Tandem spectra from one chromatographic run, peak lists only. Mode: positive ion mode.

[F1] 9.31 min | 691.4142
158.963 15; 226.955 17; 277.157 16; 285.734 16; 379.200 15; 430.921 15; 447.222 16; 497.972 15; 502.120 15; 509.326 20; 514.888 15; 598.329 15; 669.017 22; 677.574 17; 679.010 15; 687.463 17; 689.584 18; 691.418 1000.

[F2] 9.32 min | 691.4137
177.114 8; 200.955 8; 219.181 9; 226.949 8; 346.902 7; 347.685 9; 348.788 7; 350.150 7; 354.007 7; 468.040 7; 469.911 8; 486.883 7; 508.603 8; 520.385 7; 574.478 8; 594.853 8; 687.476 7; 691.418 1000.

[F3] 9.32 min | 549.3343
95.085 62; 151.074 65; 158.960 68; 167.069 62; 180.064 87; 185.081 188; 200.126 65; 225.071 68; 243.931 66; 251.094 113; 292.157 73; 311.105 65; 379.200 77; 438.232 115; 438.340 64; 489.322 66; 531.008 90; 549.338 1000.

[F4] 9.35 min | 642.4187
143.090 92; 269.144 77; 283.096 83; 285.095 77; 295.115 90; 304.131 92; 341.166 85; 347.110 83; 391.211 79; 401.174 86; 410.862 90; 437.215 137; 575.349 79; 631.936 77; 638.059 81; 639.411 132; 640.465 155; 642.419 1000.

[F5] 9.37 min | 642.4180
144.077 84; 149.106 47; 158.966 45; 180.986 50; 219.070 49; 251.890 48; 273.116 48; 342.163 42; 380.298 56; 437.221 50; 520.854 46; 532.290 54; 577.349 45; 595.344 49; 631.371 44; 639.940 76; 640.438 60; 642.423 1000.

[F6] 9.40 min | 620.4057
124.083 104; 185.087 100; 193.083 106; 225.083 149; 226.952 94; 252.079 116; 295.149 110; 335.215 127; 368.197 191; 405.334 106; 446.259 157; 490.314 98; 549.008 98; 549.334 303; 559.339 102; 617.413 116; 618.398 263; 620.413 1000.

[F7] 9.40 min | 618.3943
156.855 297; 220.134 285; 225.078 256; 226.951 256; 235.125 291; 238.113 279; 251.167 262; 251.265 250; 263.144 343; 358.768 308; 385.367 256; 421.253 262; 483.787 267; 489.310 273; 549.335 814; 550.339 355; 610.434 366; 618.400 1000.

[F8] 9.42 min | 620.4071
158.016 78; 158.964 80; 163.988 86; 256.130 75; 264.129 90; 279.887 80; 320.851 78; 345.761 95; 362.918 78; 489.318 109; 549.331 88; 550.338 169; 552.365 88; 607.859 103; 617.409 95; 617.905 81; 618.400 207; 620.410 1000.

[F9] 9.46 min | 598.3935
107.963 61; 223.139 56; 226.952 58; 249.131 65; 297.325 66; 304.259 69; 346.784 65; 352.949 66; 362.851 67; 375.265 58; 416.749 83; 443.246 58; 462.289 62; 516.072 65; 589.415 60; 595.910 97; 596.415 57; 598.395 1000.

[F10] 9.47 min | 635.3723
159.087 127; 177.098 108; 205.087 120; 226.948 206; 233.079 131; 233.101 110; 251.091 171; 269.107 147; 362.929 153; 377.203 110; 379.906 108; 430.913 263; 573.396 145; 598.399 339; 598.892 125; 632.419 316; 633.417 318; 635.376 1000.

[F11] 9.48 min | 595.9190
156.957 412; 174.938 336; 177.117 359; 210.111 344; 226.952 412; 263.131 427; 265.964 336; 310.880 366; 312.331 344; 340.369 489; 378.301 427; 385.274 344; 419.247 336; 454.224 412; 587.913 389; 588.391 427; 593.356 595; 595.921 1000.

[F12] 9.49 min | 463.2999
88.943 33; 135.050 35; 158.960 42; 164.067 31; 177.061 37; 177.135 44; 219.095 32; 242.280 65; 270.311 40; 315.809 35; 324.978 33; 352.178 46; 382.863 33; 397.836 32; 408.248 32; 442.822 43; 460.258 35; 463.301 1000.

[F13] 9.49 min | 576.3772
128.954 59; 226.948 59; 252.879 73; 347.870 76; 369.297 69; 442.889 62; 490.548 60; 492.812 69; 538.274 62; 565.914 66; 572.395 66; 573.148 66; 573.398 168; 573.906 62; 574.325 107; 574.359 115; 574.398 105; 576.381 1000.

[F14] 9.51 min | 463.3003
164.927 7; 214.259 7; 242.282 13; 249.049 7; 286.956 7; 299.842 7; 308.233 7; 319.224 8; 338.985 9; 351.175 26; 352.185 12; 361.777 8; 447.664 7; 456.202 7; 459.507 7; 460.753 8; 461.396 9; 463.303 1000.

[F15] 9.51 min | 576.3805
65.986 47; 158.963 66; 306.899 53; 394.362 53; 403.325 49; 439.749 53; 444.859 51; 450.278 54; 457.371 53; 466.973 47; 467.257 47; 565.400 49; 566.914 51; 573.392 88; 573.553 73; 573.629 49; 574.407 92; 576.383 1000.

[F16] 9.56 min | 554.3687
177.114 38; 195.057 33; 216.137 34; 239.061 35; 241.068 55; 257.062 34; 297.122 36; 315.138 33; 325.262 33; 349.309 33; 425.254 65; 489.311 33; 523.879 32; 542.833 32; 550.342 58; 551.356 294; 552.358 75; 554.372 1000.

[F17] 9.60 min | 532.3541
193.017 21; 226.953 44; 227.095 21; 269.066 23; 294.945 21; 298.675 21; 314.739 21; 357.228 29; 406.199 35; 417.888 25; 452.068 21; 463.302 53; 471.501 25; 488.800 21; 509.493 22; 521.361 39; 530.375 37; 532.359 1000.

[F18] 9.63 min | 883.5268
158.964 36; 219.173 39; 226.950 32; 467.021 21; 472.240 32; 492.309 20; 604.381 29; 605.352 43; 606.340 31; 639.368 21; 664.398 20; 691.467 22; 694.364 20; 697.735 22; 744.775 21; 830.992 21; 879.618 23; 883.530 1000.

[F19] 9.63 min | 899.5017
406.337 68; 430.919 78; 455.187 78; 463.305 67; 481.222 62; 550.259 80; 550.436 67; 649.401 80; 663.398 67; 742.393 68; 747.624 67; 825.722 77; 840.549 64; 850.340 67; 878.320 74; 895.740 75; 897.567 65; 899.510 1000.

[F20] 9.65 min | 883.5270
195.118 31; 220.175 29; 226.953 29; 356.912 36; 361.234 31; 391.199 34; 398.428 39; 415.194 30; 479.333 33; 606.344 31; 615.168 31; 713.412 31; 714.223 32; 749.347 42; 800.491 33; 822.562 36; 837.280 31; 883.532 1000.

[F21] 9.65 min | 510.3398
130.994 34; 131.024 53; 133.082 37; 177.090 41; 232.128 77; 252.143 39; 306.893 41; 320.160 34; 329.242 41; 453.320 33; 466.307 49; 500.358 48; 507.320 38; 507.375 37; 508.338 45; 508.382 41; 508.577 175; 510.344 1000.

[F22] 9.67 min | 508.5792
153.954 143; 232.131 183; 238.903 147; 246.802 150; 262.135 157; 270.305 223; 322.207 197; 329.232 173; 358.794 183; 380.278 163; 385.371 143; 410.467 160; 441.146 187; 450.262 160; 470.856 157; 505.423 320; 506.351 330; 508.578 1000.

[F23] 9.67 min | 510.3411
144.080 24; 164.922 22; 195.094 22; 254.135 22; 337.215 22; 361.783 21; 362.078 22; 373.209 25; 433.304 22; 477.309 22; 489.813 33; 499.348 55; 499.856 31; 507.864 24; 508.263 22; 508.365 46; 508.580 280; 510.345 1000.

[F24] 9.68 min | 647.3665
205.081 77; 206.094 77; 223.097 94; 226.956 82; 228.134 81; 234.143 130; 265.101 121; 280.150 84; 284.118 117; 320.152 143; 359.258 105; 533.318 100; 537.264 92; 584.399 87; 586.409 110; 644.413 191; 645.414 201; 647.372 1000.

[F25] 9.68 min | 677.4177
85.991 87; 233.072 82; 279.088 240; 399.247 80; 409.186 98; 466.535 89; 487.147 99; 487.314 80; 505.278 187; 517.457 87; 550.397 87; 563.205 96; 577.392 80; 618.425 101; 628.963 83; 674.434 130; 675.566 83; 677.424 1000.

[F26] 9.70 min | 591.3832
136.046 58; 226.948 58; 235.159 58; 252.867 58; 288.946 62; 290.169 58; 329.242 58; 348.677 69; 372.103 66; 388.853 61; 479.259 108; 485.181 62; 554.374 107; 555.372 66; 555.866 61; 556.843 59; 589.377 90; 591.389 1000.

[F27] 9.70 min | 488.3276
218.916 52; 226.948 51; 232.141 54; 233.188 45; 243.947 45; 264.133 50; 323.259 46; 351.212 57; 365.890 52; 420.345 48; 431.343 45; 471.397 45; 471.807 44; 478.349 59; 485.346 74; 486.357 55; 486.747 47; 488.333 1000.

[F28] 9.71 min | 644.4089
226.946 169; 234.147 228; 260.125 163; 262.144 237; 280.156 215; 283.130 166; 284.127 178; 302.137 308; 362.158 234; 472.263 271; 474.284 206; 488.331 194; 497.818 166; 534.310 280; 584.376 188; 585.396 219; 586.397 511; 644.411 1000.

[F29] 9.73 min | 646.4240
207.104 61; 207.145 90; 234.148 198; 235.158 90; 256.127 122; 262.145 93; 274.146 74; 280.153 71; 321.149 72; 420.232 64; 422.180 68; 472.279 95; 474.278 126; 475.297 72; 534.299 142; 586.402 80; 644.410 427; 646.428 1000.

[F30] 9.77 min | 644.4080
207.136 108; 221.085 91; 256.135 163; 262.142 121; 274.142 124; 280.154 118; 320.146 114; 365.201 98; 472.264 189; 474.272 141; 477.319 95; 528.320 117; 534.298 107; 584.391 266; 585.391 157; 586.399 169; 642.450 107; 644.408 1000.

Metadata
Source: Cyanobacteria
MS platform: maXis
Preparation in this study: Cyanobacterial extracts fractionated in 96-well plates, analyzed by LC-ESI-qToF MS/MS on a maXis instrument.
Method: LC-ESI-qToF MS/MS, maXis
Project: Cyanobacteria
